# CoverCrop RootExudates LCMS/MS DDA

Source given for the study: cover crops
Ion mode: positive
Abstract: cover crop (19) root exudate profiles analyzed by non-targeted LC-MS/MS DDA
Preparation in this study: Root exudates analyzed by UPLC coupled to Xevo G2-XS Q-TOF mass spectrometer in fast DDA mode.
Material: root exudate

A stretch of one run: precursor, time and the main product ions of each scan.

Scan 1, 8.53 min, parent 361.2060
#M/Z  I(rel)
303.1919  100
177.0898  49
111.1231  43
303.2021  42
169.0760  41
259.1457  38
175.1573  36
231.0927  35
109.0419  33
305.2110  28
320.1530  28
105.0684  26
123.1169  25
221.1150  25
189.0524  25
79.0539  24
113.0577  24
205.0886  24
206.2196  24
219.0799  24
250.2155  24
107.0506  23
149.0264  23
264.1681  23
325.2300  23
121.1000  23
173.0924  23
304.1952  23
320.2071  23
179.1146  22
175.0849  22
340.1809  22
91.0537  21
204.1567  21
333.2238  21
202.0932  21

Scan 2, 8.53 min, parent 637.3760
#M/Z  I(rel)
207.0635  100
349.2355  99
208.0993  96
112.1154  85
429.2370  71
333.2130  70
112.1221  68
597.2812  66
557.2247  64
387.2356  61
463.1402  60
619.2570  58
620.3073  55
128.0765  54
560.0381  54
140.0771  53
543.3342  53
619.3949  53
293.2126  50
546.6052  49
319.2164  46
479.1884  46
142.9371  45
285.2230  45
392.2239  45
403.0937  42
556.2914  42
456.4397  41
620.2769  41
396.3099  40
509.1952  40
592.3399  40

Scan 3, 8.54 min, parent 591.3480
#M/Z  I(rel)
283.1501  100
446.3196  90
488.2685  82
112.1131  78
490.7549  76
418.2763  70
573.3276  70
418.3278  67
523.3270  63
146.1061  62
274.1599  54
343.7754  54
180.1398  52
111.0817  50
426.2505  50
476.8988  48
492.2083  48
207.1487  46
534.3071  46
500.3230  44
522.6402  44
574.3635  44
510.4215  43
219.1753  41
282.9921  41
387.2719  40
442.2859  40
460.3523  40
462.3460  40
573.3585  40
191.1193  39
501.8035  39
297.0336  38
392.9051  38
531.3848  38

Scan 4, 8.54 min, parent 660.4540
#M/Z  I(rel)
175.1344  100
117.0906  48
660.4631  39
390.6914  34
115.0771  27
336.1903  19
619.2000  18
103.0737  17
619.3828  16
467.7662  16
291.2240  15
612.1647  15
219.1638  15
217.1505  14
560.3475  14
313.1792  14
582.9079  14
161.1145  13
279.0746  13
295.2123  13
265.1086  12
351.1822  12
418.2605  12
485.2112  12
99.0798  11
241.9042  11
441.1398  11
538.6627  11
620.3726  11
87.0820  11
337.2040  11
371.2054  11
394.2538  10

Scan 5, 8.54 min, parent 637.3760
#M/Z  I(rel)
507.2598  100
629.8030  94
587.3250  88
620.2926  87
263.2161  83
381.2260  83
544.2940  83
596.7949  72
349.2430  70
123.0814  69
322.2611  62
294.1540  61
397.2497  61
404.2470  61
605.3842  57
279.1997  53
373.7296  51
619.2947  51
156.1097  50
413.1457  49
597.3094  48
619.3265  48
619.3686  46
325.1664  44
181.0889  41
251.1257  40
450.2290  40
620.3924  39
366.7543  38
615.9315  38
516.9335  36
173.1014  35

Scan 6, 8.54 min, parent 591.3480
#M/Z  I(rel)
519.2432  100
135.1264  96
544.2921  94
576.5975  86
363.1784  75
583.3222  74
487.2238  66
450.3446  64
429.2720  62
449.2149  61
573.3973  57
123.0814  56
207.0698  55
469.1376  55
589.0795  54
556.3624  52
560.5340  52
574.4075  51
454.7144  50
175.1154  49
297.1663  49
309.2063  49
382.1392  48
461.2804  48
583.8546  48
436.2734  46
540.7682  46
565.3007  45
279.1420  44
375.2104  44
519.2153  44
576.3704  44

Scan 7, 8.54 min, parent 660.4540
#M/Z  I(rel)
117.0957  100
117.0881  82
175.1349  80
399.2683  51
59.0506  48
619.2007  42
643.4554  41
233.1775  34
587.3973  30
417.2942  30
572.6236  27
489.5129  26
536.3555  22
103.0749  21
408.3598  21
219.1623  20
291.2149  20
403.1104  20
651.4205  19
532.2453  19
411.0903  19
161.1167  18
643.3533  18
651.9339  18
59.0454  17
541.3387  17
129.0955  17
234.1782  17
321.1506  17
539.6371  16
505.2764  16
551.3146  16

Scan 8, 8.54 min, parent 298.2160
#M/Z  I(rel)
100.0752  100
227.0707  82
240.2312  66
137.0557  51
240.2393  45
265.0177  42
243.0995  40
281.0489  39
225.0939  34
79.0572  34
282.0580  28
133.1056  22
107.0830  21
165.1758  19
212.1422  19
225.0870  19
99.0905  19
269.1207  18
99.0978  18
254.2421  17
256.1075  17
137.0663  17
161.0625  17
169.1010  16
95.0859  15
147.1195  14
211.1211  14
183.0808  14
198.1227  13
149.0273  13
157.1010  13
211.0762  13
215.1278  12
197.1296  12
182.0679  12
280.1019  11

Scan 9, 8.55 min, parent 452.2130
#M/Z  I(rel)
253.0927  100
411.2219  89
407.3203  75
111.0863  74
412.6641  67
314.2107  65
411.3109  58
434.3342  58
281.2625  54
190.1189  52
318.1578  52
363.2480  52
240.0994  48
308.1537  48
322.2141  48
390.3091  47
434.2639  46
107.0842  45
159.0774  45
407.0237  45
220.0981  44
309.0222  44
119.0809  41
269.1904  40
299.2140  40
376.2892  40
139.0832  39
186.0897  39
187.0980  39
340.2050  39
435.2914  38

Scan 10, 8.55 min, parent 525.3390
#M/Z  I(rel)
101.0593  100
525.3422  53
379.2189  8
379.1623  7
383.1727  5
419.2613  5
484.2128  5
185.1346  4
298.1320  4
445.2656  4
377.2722  4
251.1871  4
335.1822  4
131.0913  4
399.1552  4
96.0915  4
112.1098  4
254.1805  4
210.0747  3
446.1363  3
221.1285  3
137.1299  3
363.2404  3
489.3318  3
167.0789  3
378.3098  3
507.2167  3
507.3149  3
508.2554  3
248.2044  3
249.2023  3
311.1284  3
98.1009  3
206.1687  3
356.2321  3
163.0974  3

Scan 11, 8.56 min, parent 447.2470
#M/Z  I(rel)
389.2374  100
105.0691  64
105.0775  60
299.1910  58
387.2258  57
299.1803  49
333.2220  44
359.2137  42
176.1441  41
207.0718  40
376.2562  38
385.2827  38
123.0859  37
429.2591  35
387.2495  35
430.2999  31
275.1967  30
386.2715  30
235.1460  29
245.2351  28
265.1458  28
385.3104  27
189.0970  27
387.0922  27
262.1914  26
401.2868  26
403.2803  26
431.2814  26
167.0710  26
388.2236  26
165.0932  25
158.9516  24
161.1284  24
207.0641  24
249.1521  23
385.2606  23

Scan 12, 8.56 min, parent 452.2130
#M/Z  I(rel)
411.2221  100
384.8459  72
183.1000  66
123.1167  65
259.1724  59
207.1261  52
289.1838  50
116.0791  46
125.0655  42
309.2489  42
319.1959  42
353.1301  42
365.2821  41
435.2373  40
435.2654  37
93.0763  37
204.1088  37
425.2623  37
435.3088  37
435.1880  36
103.0626  35
213.0474  35
350.1617  35
149.0264  34
273.1563  33
417.2546  33
329.2510  31
434.2159  31
227.0591  30
340.1031  30
390.3096  30
201.1705  30
252.1682  30
292.2309  30
355.2143  30
381.2943  30

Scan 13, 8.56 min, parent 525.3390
#M/Z  I(rel)
101.0604  100
525.3351  13
507.3264  6
135.0830  5
102.0597  5
199.1027  4
454.2771  4
215.0826  4
340.1841  4
59.0497  4
483.3392  3
511.6751  3
93.0687  3
100.1100  3
464.3406  3
208.1344  3
114.0993  3
413.1854  3
379.2156  2
159.0816  2
230.1263  2
444.9369  2
297.1797  2
445.3063  2
465.3105  2
69.9906  2
313.1796  2
282.7129  2
365.2535  2
377.2238  2

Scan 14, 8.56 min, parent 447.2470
#M/Z  I(rel)
105.0707  100
387.2213  97
221.1181  76
302.2477  60
385.2693  55
359.2441  53
429.2786  52
281.1707  47
299.1752  44
303.1991  44
429.2601  42
112.1100  41
411.2491  38
345.2725  37
391.2686  36
295.1410  35
123.0810  35
347.2548  35
207.0716  34
314.2515  34
222.1167  33
389.1602  33
407.2104  31
107.0856  31
282.2215  30
327.2122  30
196.9254  28
345.2369  28
429.3607  28
183.1316  27
207.0987  27
187.1199  26
299.2131  26
361.2709  26
397.3187  26
133.0846  25

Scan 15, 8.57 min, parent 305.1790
#M/Z  I(rel)
119.0864  100
201.1062  94
247.1305  92
222.1439  63
224.1150  57
121.1021  51
117.0694  45
239.1545  45
133.0987  42
111.1181  41
147.0725  41
121.0643  40
93.0705  39
105.0740  39
167.0415  39
107.0807  37
113.0963  34
159.1257  33
159.0776  32
258.1103  32
249.2071  30
288.2085  30
145.1095  29
150.1339  29
139.0220  28
91.0568  27
164.0292  27
200.1472  27
135.0863  26
190.0708  26
201.0927  26
206.0482  26
225.1623  26
228.1603  25
234.1258  25
248.1519  25

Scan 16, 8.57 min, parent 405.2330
#M/Z  I(rel)
365.2210  100
387.2491  99
387.2140  88
347.2289  84
323.1148  74
364.2191  73
151.1542  69
317.2525  66
251.1322  56
153.0948  56
345.1954  50
388.2430  50
389.2691  50
191.1243  47
137.0943  46
343.2696  46
95.0852  45
387.2639  45
301.2106  40
387.2281  38
58.0665  38
139.1111  37
135.1208  36
163.0721  34
290.1451  34
362.2492  33
345.2114  32
251.1577  32
365.2029  31
123.0822  30
207.1118  30
297.2015  29
156.1174  28
227.1308  28
265.1396  28
388.2697  28

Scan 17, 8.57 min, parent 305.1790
#M/Z  I(rel)
163.1140  100
196.0777  63
246.2225  63
191.1718  59
264.1496  59
163.1532  57
224.1115  55
97.1057  54
123.0588  53
147.1180  51
191.0241  51
228.1452  49
120.0942  46
109.0633  45
176.1071  45
238.1554  45
175.1215  42
214.0947  42
223.0923  39
159.1212  38
121.0938  37
133.1110  37
254.2039  37
95.0863  36
122.0752  36
122.1027  36
275.1870  35
275.1671  34
135.0797  32
99.0839  29
105.0696  29
209.1148  29
244.1891  29
153.0661  29
305.1814  28
147.0860  27

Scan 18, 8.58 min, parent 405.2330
#M/Z  I(rel)
387.2550  100
345.1994  50
324.1517  50
248.2647  47
323.1362  46
387.2422  42
365.2606  40
324.1666  40
305.1441  37
112.1133  34
365.1699  32
239.0608  30
275.0822  28
149.0992  27
347.1859  27
235.1402  26
344.2940  23
147.1205  21
345.2451  21
307.1404  21
194.0833  20
175.0819  20
344.2646  20
107.0825  19
322.1661  19
343.2598  19
193.1251  18
364.1615  18
125.0982  18
137.0038  17
233.1176  17
250.1427  17
138.0988  17
364.1999  17
402.2115  17
283.1707  16

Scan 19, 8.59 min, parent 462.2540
#M/Z  I(rel)
225.1381  100
445.3008  96
401.2950  67
105.0709  64
427.3110  63
445.2656  60
375.2889  58
381.1753  57
109.1026  54
405.2441  49
81.0700  45
287.2203  43
422.2589  43
375.3050  42
93.0757  41
157.1076  41
401.3126  40
403.2976  38
361.1902  37
402.2432  36
405.2282  34
335.2271  34
296.2110  33
402.3070  32
209.0748  31
249.1822  30
339.1068  30
416.2967  30
357.2946  29
152.1125  28
347.2337  28
135.1164  28
245.1571  28
339.1780  28
427.2055  28
400.2841  27

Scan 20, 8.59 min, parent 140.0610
#M/Z  I(rel)
115.0554  100
100.0782  21
80.9727  15
99.0158  12
91.0562  7
102.0514  6
113.0339  6
114.0395  6
63.0214  5
94.0318  5
80.9800  5
98.9802  5
89.0369  5
57.9353  5
105.0670  5
98.9897  4

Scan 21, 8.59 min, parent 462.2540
#M/Z  I(rel)
375.2880  100
422.2510  75
445.2827  70
124.0954  60
418.2909  58
445.2501  49
444.3276  46
145.0749  43
334.2234  42
422.1794  42
261.1543  39
319.2507  39
405.2711  36
210.1243  36
343.2212  34
133.1076  33
242.1958  33
276.1735  33
328.1637  30
335.2415  29
359.2116  29
206.1290  29
207.1001  29
144.9859  28
277.1478  28
381.1722  28
263.1609  28
97.0974  27
270.0898  27
417.2561  27
151.1149  27
339.1064  27
95.0466  26
246.1084  26
273.1492  25
401.2929  25

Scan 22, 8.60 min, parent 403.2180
#M/Z  I(rel)
315.2322  100
385.2375  62
341.2425  28
341.2604  14
357.2408  12
316.2339  9
386.2326  9
162.1487  6
345.2061  5
344.3429  5
361.2085  5
169.1048  5
121.1055  5
313.2923  4
260.1625  4
136.0799  4
229.1023  4
260.0961  4
122.0673  4
204.1420  4
322.2352  4
98.1010  4
363.2177  4
287.1895  4
321.1327  4
363.1720  4
227.1595  3
344.2093  3
367.2250  3
318.6774  3
319.1889  3
137.1319  3
386.2687  3
83.0865  3
266.1813  3
363.2675  3

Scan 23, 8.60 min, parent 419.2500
#M/Z  I(rel)
401.2420  100
100.1123  87
214.0849  84
207.0670  66
379.2302  61
361.2332  54
249.1504  54
359.2030  54
317.2510  53
331.2574  52
85.0290  49
321.2099  49
337.1096  47
108.0876  43
384.2485  43
146.1033  43
373.2340  41
376.2583  41
378.2274  41
207.1462  40
185.1188  33
361.2153  32
243.1539  31
375.2484  30
361.1937  29
149.0354  28
219.0732  28
232.0906  27
232.1748  27
273.2194  27
331.2251  26
383.3064  26
375.2609  26
171.1299  26
236.1697  26
270.1170  26

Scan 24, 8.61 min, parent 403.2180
#M/Z  I(rel)
315.2312  100
385.2373  66
341.2473  36
403.2140  21
357.2398  16
341.2650  11
316.2330  11
341.2349  10
85.1108  7
246.1938  7
185.1409  7
342.2627  6
386.2386  6
322.2483  6
247.1149  5
363.2154  5
315.1984  5
343.2293  5
195.0996  5
304.1886  5
276.2274  4
361.1895  4
223.1359  4
317.2131  4
321.1475  4
121.1010  4
278.2100  4
277.1368  4
343.2548  4
275.1970  4
69.0696  4
321.1778  4
219.1457  4
237.1047  4
342.2505  4
263.1330  3

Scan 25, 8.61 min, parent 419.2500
#M/Z  I(rel)
179.1473  100
361.2204  96
401.2303  91
337.2314  82
375.2597  73
326.1348  73
278.2126  67
207.1058  66
361.2413  60
337.1224  59
359.2156  59
119.0827  58
205.1188  54
214.0840  53
401.3495  51
362.2381  50
149.1028  49
200.1301  49
214.0933  48
321.2086  47
402.2908  47
100.1118  46
233.1555  46
227.1309  45
290.1792  45
307.1945  45
215.0839  44
317.2470  44
219.1376  42
379.2482  41
275.2026  41
309.1619  40
338.0798  40
123.1220  39
193.1437  39
253.1493  39

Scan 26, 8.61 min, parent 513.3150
#M/Z  I(rel)
303.1402  100
452.3120  43
215.0878  42
303.1572  42
505.2972  40
171.1514  36
203.0620  27
473.2346  26
134.0911  25
351.1295  24
495.3282  24
419.2276  24
414.1909  23
229.0607  23
385.1769  23
231.1414  22
336.7161  20
365.2653  20
188.1121  19
140.0859  19
207.0711  18
365.2797  17
462.2668  17
497.3673  17
304.1400  17
266.1923  16
393.1076  16
496.3138  16
136.0850  16
399.7675  16
457.3163  16
473.3565  16
403.2834  15
259.1161  15
107.0522  15
115.0797  15

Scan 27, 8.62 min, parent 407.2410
#M/Z  I(rel)
407.2392  100
389.2691  34
121.0973  19
347.2240  18
362.2412  15
105.0739  14
231.0681  14
390.2203  13
109.1033  13
347.2101  13
321.2428  12
107.0856  11
390.2611  11
204.1559  11
119.0849  11
81.0761  10
184.0791  10
294.1852  10
193.0728  10
279.1962  10
345.2417  10
121.0652  10
325.1407  10
153.0898  9
166.0845  9
221.1571  9
349.2234  9
109.0623  9
279.1754  9
345.2820  9
363.2132  9
401.8934  8
320.2378  8
112.1103  8
362.1801  8
130.0965  8

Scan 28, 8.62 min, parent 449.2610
#M/Z  I(rel)
361.2793  100
391.2580  70
133.1032  51
409.2189  50
305.2085  47
403.2946  47
225.1302  42
238.1942  36
431.2743  36
257.0211  35
431.2930  35
413.2920  32
281.1785  31
331.2314  31
356.2094  30
405.2724  28
392.2989  27
252.2772  26
389.2212  25
403.2778  23
394.1470  22
161.1339  22
238.1289  21
379.2632  21
59.0544  20
432.2189  20
155.9744  20
273.1925  20
362.2736  20
308.0504  19
111.0512  19
135.1143  19
283.2091  19
405.2857  18
193.0878  17
388.2881  17

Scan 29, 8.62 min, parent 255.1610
#M/Z  I(rel)
200.1044  100
185.1190  94
214.1220  65
171.1127  59
200.1133  57
225.1203  51
131.0878  30
167.0873  29
181.1025  27
110.1101  26
199.1320  26
238.1681  24
136.0213  23
212.1087  21
142.0762  21
199.1247  20
170.1066  20
218.0576  20
146.0988  20
171.1221  19
221.1277  19
112.9847  19
157.0885  19
171.1013  19
146.0652  18
150.0265  17
209.1247  17
81.0719  16
212.1539  16
198.1410  15
119.9685  15
173.0855  15
186.0601  14
213.1504  14
199.1448  14
85.1050  13

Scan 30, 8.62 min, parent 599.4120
#M/Z  I(rel)
117.0922  100
470.7194  29
237.1900  28
407.2345  16
454.2651  15
299.2147  15
115.0797  14
254.1505  14
411.3649  14
99.0833  14
173.1174  13
359.2643  13
373.2824  13
359.1093  13
478.3517  13
497.8365  13
505.3198  13
475.7279  12
327.1573  12
144.0834  11
384.2519  11
473.7422  11
542.2118  11
589.6917  11
105.0352  10
118.0968  10
124.0950  10
149.0249  10
435.2520  10

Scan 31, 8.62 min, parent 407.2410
#M/Z  I(rel)
407.2399  100
350.2515  12
165.0871  10
390.2223  9
347.2298  9
349.2343  8
362.2381  8
389.2558  8
361.2450  7
347.2571  7
250.1951  6
151.0698  5
378.2234  5
163.1099  5
219.1497  5
347.1848  5
280.1951  5
109.1014  5
105.0714  5
95.0863  5
303.2443  5
271.2075  5
263.1958  5
325.1644  4
390.2663  4
389.2857  4
147.0850  4
190.0967  4
123.1166  4
345.2292  4
135.0836  4
223.0661  4
225.1327  4
367.1441  4
153.1309  4
113.0560  4

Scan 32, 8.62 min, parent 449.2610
#M/Z  I(rel)
431.2733  100
391.2577  86
341.2196  78
432.2801  69
389.2253  54
361.2796  53
387.2952  41
362.1550  39
206.0896  38
247.1753  37
201.1456  36
387.2768  33
409.2077  31
363.1738  30
171.0854  29
135.0801  28
212.1670  26
282.1849  26
404.2891  26
187.1530  26
357.2036  26
389.2434  26
149.0593  25
344.2662  25
205.0826  25
332.1948  25
307.1464  24
327.1570  24
252.1947  24
349.2339  24
409.2238  23
215.1753  23
276.1645  23
356.2426  23
409.1794  23
432.2510  23

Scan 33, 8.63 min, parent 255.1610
#M/Z  I(rel)
185.1203  100
95.0856  69
200.1097  68
186.0928  68
199.1490  49
185.1274  47
157.1029  43
200.1004  41
181.0970  39
171.0784  37
214.1186  37
149.1275  37
170.0924  37
128.0629  31
167.0842  29
119.0890  28
164.1631  28
184.1162  28
238.1723  28
97.0998  27
109.1086  27
166.0787  27
160.9922  26
136.0606  25
227.1638  25
129.0750  24
135.0874  23
167.8949  23
91.0183  21
214.1281  21
117.0751  21
135.1077  21
82.0756  20
136.0533  20
211.1359  20
155.0875  19

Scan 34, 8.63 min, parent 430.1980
#M/Z  I(rel)
98.9854  100
389.2408  17
389.2055  14
413.2701  13
192.1485  12
373.2450  11
333.1777  11
123.1247  11
412.2887  11
373.1929  11
343.2268  9
387.2520  9
345.1487  7
389.1864  7
166.0874  7
385.2816  7
190.0581  6
411.1743  6
238.1470  6
135.1235  6
275.1237  5
85.0500  5
240.0979  5
137.1073  5
189.1249  5
288.1342  5
292.7963  5
329.1903  5
349.2062  5
413.2372  5
177.1703  5
197.1846  4

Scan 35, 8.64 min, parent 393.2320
#M/Z  I(rel)
156.0626  100
212.1288  99
294.2092  73
156.0734  67
95.0875  54
331.2615  41
119.0833  40
347.2577  39
351.1700  36
55.0542  36
333.1116  34
375.2600  34
86.0394  32
151.0342  31
375.1879  30
149.1253  30
136.0911  29
216.1127  28
149.0928  27
163.0519  27
274.2211  27
109.0713  27
111.0467  25
309.2063  25
139.0759  25
133.0913  24
221.1277  24
256.1815  24
376.2209  24
357.2105  24
173.1293  23
279.1523  22
335.1884  22
151.1189  22
307.1035  21
338.0874  21

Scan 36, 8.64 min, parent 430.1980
#M/Z  I(rel)
98.9854  100
430.1950  16
105.0741  14
343.2692  12
413.2356  10
389.2313  10
133.1048  8
295.2049  8
413.2894  8
331.1422  8
417.2881  8
412.2603  7
157.1056  7
291.1614  7
373.2470  7
371.2307  7
413.2523  6
387.2569  6
172.0909  6
279.1932  6
390.2372  6
141.0615  6
349.0898  6
279.1361  5
303.2069  5
333.1632  5
412.1941  5
369.2395  5
370.2684  5
277.1312  5
369.3047  5
256.1707  5
331.1783  5
149.1357  5
343.2334  5
389.1909  5

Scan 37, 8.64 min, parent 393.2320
#M/Z  I(rel)
212.1284  100
312.2172  39
335.2229  36
156.0624  32
212.1417  26
156.0709  25
294.2126  23
201.1277  22
310.1730  21
331.2637  21
294.1973  20
229.1720  18
184.0888  16
279.1613  14
375.2501  14
306.2595  14
138.0578  13
291.1625  13
123.0811  13
247.1416  12
222.1807  11
112.1123  11
317.2096  11
121.0979  11
219.1775  10
317.2476  10
325.3130  10
139.1124  9
306.1178  9
162.1098  9
173.1350  9
238.1520  9
287.0250  8
259.1522  8
267.1937  8
236.1693  8

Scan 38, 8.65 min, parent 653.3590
#M/Z  I(rel)
355.2169  100
339.2426  74
371.1953  60
495.2896  56
583.3755  51
263.1013  44
112.1187  39
617.9321  39
242.2803  36
635.3938  36
504.2879  34
495.2530  33
146.0708  32
333.2184  30
242.2890  30
384.3036  29
133.0856  27
496.2358  27
207.1043  27
264.1475  27
547.7509  27
357.1709  26
528.2786  24
623.3557  23
233.1683  22
293.0905  22
309.2783  22
309.3840  22
444.6988  22
300.1574  21
334.2136  21
612.1641  21
304.2100  20

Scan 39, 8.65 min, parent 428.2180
#M/Z  I(rel)
301.1650  100
411.2222  87
301.1500  75
387.2357  54
388.1906  50
410.3018  45
385.2443  40
247.1318  39
95.0858  38
121.1065  38
306.2114  38
371.2242  38
270.1208  37
410.2716  35
98.9879  33
214.1228  33
252.1582  30
145.1033  29
347.1819  29
361.2371  29
286.1565  27
365.0951  27
185.1358  26
294.1436  26
153.0608  24
98.9797  24
203.1447  24
273.1447  24
337.2059  24
387.2151  24
97.0634  23
204.0729  23
247.1743  23
312.1594  23
243.1013  22
292.0908  22

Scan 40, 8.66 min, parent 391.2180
#M/Z  I(rel)
391.2125  100
373.2391  89
331.1868  73
374.2704  65
303.2251  55
280.1968  50
373.2244  43
329.2442  42
268.8320  38
193.1147  36
152.1146  36
212.0762  36
133.1093  35
163.0819  31
334.1800  31
182.1139  30
147.1214  29
179.1518  29
349.2579  29
335.1804  28
374.3129  28
331.1973  28
55.0560  27
306.2097  25
346.2837  25
137.0644  25
210.1104  24
347.2633  24
221.1282  23
309.1918  23
334.2126  23
345.2506  23
351.2372  23
95.0909  22
135.1104  22
145.0613  22
